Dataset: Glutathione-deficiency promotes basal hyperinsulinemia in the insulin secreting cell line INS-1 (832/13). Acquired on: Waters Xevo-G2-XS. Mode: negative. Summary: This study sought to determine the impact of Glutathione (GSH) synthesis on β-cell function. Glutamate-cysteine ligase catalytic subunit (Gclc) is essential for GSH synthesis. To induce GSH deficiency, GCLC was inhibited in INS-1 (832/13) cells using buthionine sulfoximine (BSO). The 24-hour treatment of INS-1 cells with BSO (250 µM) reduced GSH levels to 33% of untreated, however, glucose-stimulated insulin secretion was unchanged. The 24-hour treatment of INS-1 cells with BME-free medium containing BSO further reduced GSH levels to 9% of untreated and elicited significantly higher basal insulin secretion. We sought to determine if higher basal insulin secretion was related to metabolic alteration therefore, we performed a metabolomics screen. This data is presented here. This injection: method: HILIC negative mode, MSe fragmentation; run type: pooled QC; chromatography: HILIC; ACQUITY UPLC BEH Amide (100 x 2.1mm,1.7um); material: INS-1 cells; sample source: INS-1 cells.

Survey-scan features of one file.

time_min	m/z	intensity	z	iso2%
0.12	283.263	2.4e5	-	-
0.14	255.232	4.3e5	-	-
0.35	248.973	1.1e5	-	-
0.36	398.937	8.5e5	-	-
0.36	387.157	3.9e5	-	-
0.36	239.068	3.2e5	-	-
0.40	307.195	4.7e6	-	-
0.40	422.231	3.5e6	-	-
0.40	187.006	3.4e6	-	-
0.40	346.974	3.3e6	-	-
0.40	351.221	3.2e6	-	-
0.40	368.976	2.1e6	-	-
0.40	321.211	1.6e6	-	-
0.40	349.243	1.9e5	-	-
0.41	474.289	9.3e6	-	-
0.41	293.180	6.2e6	1	-
0.41	421.226	4.3e6	-	-
0.41	381.234	4.1e6	-	-
0.41	309.175	2.8e6	-	-
0.41	279.163	1.5e6	-	-
0.41	367.221	6.2e5	-	-
0.41	96.960	1.6e5	-	-
0.41	458.256	1.6e5	-	-
0.43	473.288	1.5e7	-	-
0.43	465.305	4.9e6	-	-
0.43	265.149	3.9e6	-	-
0.43	425.258	2.2e6	-	-
0.43	397.226	2.1e6	1	-
0.43	439.273	1.0e6	-	-
0.43	250.144	9.1e5	-	-
0.43	483.301	4.7e5	-	-
0.43	411.242	3.1e5	-	-
0.45	340.203	6.9e6	-	-
0.45	325.367	6.8e6	-	-
0.45	327.184	5.7e6	1	-
0.45	469.284	7.9e5	-	-
0.45	417.210	5.6e5	-	-
0.45	687.374	2.6e5	-	-
0.45	226.018	2.4e5	-	-
0.45	527.325	2.3e5	-	-
0.45	437.222	1.8e5	-	-
0.45	342.201	1.2e5	-	-
0.47	311.173	1.5e7	-	-
0.47	312.174	1.0e7	-	-
0.47	339.201	8.7e6	-	-
0.47	326.188	8.5e6	-	-
0.47	311.347	6.1e6	-	-
0.47	298.158	5.8e6	-	-
0.47	297.325	1.8e6	-	-
0.47	299.153	1.7e6	1	-
0.47	645.328	3.8e5	-	-
0.47	314.169	2.8e5	-	-
0.47	481.300	1.7e5	1	-
0.47	184.014	1.5e5	-	-
0.47	489.278	1.3e5	-	-
0.47	499.295	7.5e4	-	-
0.48	325.185	9.7e6	-	-
0.48	297.154	9.5e6	-	-
0.48	557.334	2.7e5	-	-
0.48	571.353	1.0e5	-	-
0.48	324.174	9.5e4	-	-
0.50	321.175	1.4e7	1	-
0.50	485.067	1.1e6	-	-
0.50	273.127	4.1e5	-	-
0.50	303.200	3.7e5	-	-
0.50	873.515	2.2e5	-	-
0.50	165.040	2.2e5	-	-
0.50	564.346	2.0e5	1	-
0.50	335.188	1.5e5	-	-
0.50	149.009	1.4e5	-	-
0.50	677.407	1.2e5	-	-
0.52	329.048	1.0e7	1	6
0.52	388.157	6.3e6	-	-
0.52	655.423	3.6e6	1	6
0.52	223.029	1.3e6	-	-
0.52	653.406	1.2e6	1	-
0.52	309.039	4.0e5	-	-
0.52	221.153	3.8e5	-	-
0.52	727.443	2.6e5	-	-
0.52	391.241	1.8e5	-	-
0.52	404.149	1.2e5	-	-
0.52	373.046	9.2e4	-	-
0.55	284.267	6.0e6	-	-
0.55	256.237	5.4e6	1	-
0.55	275.168	3.0e5	-	-
0.55	367.358	1.9e5	-	-
0.55	355.195	1.6e5	-	-
0.55	82.953	1.3e5	-	-
0.55	311.297	9.4e4	-	-
0.56	341.179	4.2e5	1	-
0.56	337.193	1.3e5	-	-
0.56	211.097	1.0e5	-	-
0.58	207.011	7.0e5	-	-
0.58	199.006	4.0e5	-	-
0.58	613.341	3.6e5	1	-
0.58	121.029	1.5e5	-	-
0.58	339.328	9.0e4	-	-
0.60	843.518	1.1e7	-	-
0.60	867.519	1.0e7	-	-
0.60	869.530	3.6e6	-	-
0.60	871.548	6.4e5	-	-
0.60	185.026	3.0e5	-	-
0.60	331.263	2.2e5	-	-
0.60	305.246	1.7e5	-	-
0.60	329.246	1.5e5	-	-
0.60	309.280	1.5e5	-	-
0.60	249.151	1.5e5	-	-
0.60	445.317	1.3e5	-	-
0.61	819.522	3.7e7	-	-
0.61	745.502	1.5e7	1	12
0.61	791.491	1.0e7	-	-
0.61	743.488	5.9e6	1	-
0.61	741.471	1.4e6	1	-
0.61	717.470	1.3e6	1	-
0.61	759.519	1.2e6	1	9
0.61	745.779	6.4e5	-	-
0.61	757.502	5.5e5	1	-
0.61	303.232	5.5e5	1	-
0.61	327.232	3.4e5	1	-
0.61	731.485	3.4e5	1	24
0.61	715.454	2.4e5	1	-
0.61	755.485	1.7e5	1	-
0.61	739.458	1.5e5	1	-
0.61	810.542	1.2e5	-	-
0.61	763.457	1.1e5	-	-
0.61	729.469	7.9e4	-	-
0.63	283.263	8.1e6	-	-
0.63	255.232	8.1e6	-	-
0.63	281.247	2.6e6	1	-
0.63	847.542	1.5e5	-	-
0.65	279.231	1.3e6	1	-
0.65	283.570	1.7e5	-	-
0.67	256.237	2.6e6	1	1
0.67	255.395	7.8e5	-	-
0.67	253.217	7.8e5	1	-
0.67	277.216	2.4e5	-	-
0.67	533.455	2.1e5	1	-
0.67	171.011	1.3e5	-	-
0.67	561.484	1.1e5	1	-
0.68	227.201	2.2e6	1	-
0.68	241.216	3.6e5	-	-
0.68	804.529	2.3e5	-	-
0.68	323.218	8.0e4	1	-
0.70	776.499	3.4e6	1	15
0.70	199.168	1.1e6	1	-
0.70	297.243	5.5e5	1	-
0.70	213.184	1.6e5	-	-
0.70	321.210	1.2e5	-	-
0.70	316.084	1.1e5	-	-
0.70	661.518	8.3e4	1	23
0.72	143.107	6.3e6	-	-
0.72	171.137	7.5e5	-	-
0.72	299.259	6.5e5	1	-
0.72	419.255	2.0e5	-	-
0.72	185.154	1.4e5	-	-
0.72	295.227	1.3e5	1	-
0.72	313.237	9.0e4	-	-
0.73	748.524	6.2e6	1	-
0.73	719.484	2.0e6	1	19
0.73	293.176	1.6e6	1	-
0.73	248.079	4.5e5	2	-
0.73	157.122	3.9e5	-	-
0.73	271.225	3.5e5	-	-
0.73	733.502	1.6e5	-	-
0.73	691.455	9.9e4	1	-
0.73	255.088	8.3e4	-	-
0.73	390.263	8.2e4	-	-
0.75	788.527	9.8e6	1	-
0.75	746.513	9.2e6	1	-
0.75	722.511	6.4e6	-	-
0.75	774.537	4.2e6	1	51
0.75	792.554	3.2e6	-	-
0.75	840.576	2.4e6	1	33
0.75	826.560	2.3e6	1	-
0.75	750.536	2.2e6	1	-
0.75	866.592	1.6e6	1	-
0.75	852.575	1.6e6	1	-
0.75	794.567	1.0e6	-	-
0.75	854.591	9.5e5	1	16
0.75	868.606	9.4e5	-	-
0.75	864.578	6.3e5	1	-
0.75	724.519	6.3e5	1	14
0.75	850.562	6.3e5	1	-
0.75	800.551	5.5e5	1	-
0.75	748.804	4.7e5	-	-
0.75	787.510	4.2e5	-	-
0.75	878.593	3.5e5	1	-
0.75	892.607	3.3e5	1	-
0.75	746.788	3.2e5	-	-
0.75	824.551	2.6e5	1	-
0.75	876.579	2.6e5	-	-
0.75	890.593	2.3e5	1	-
0.75	734.501	2.0e5	1	-
0.75	880.609	1.9e5	1	26
0.75	894.620	1.8e5	1	-
0.75	780.551	1.6e5	-	-
0.75	839.560	1.5e5	-	-
0.75	870.614	1.5e5	-	-
0.75	900.669	1.2e5	1	-
0.75	758.509	1.1e5	-	-
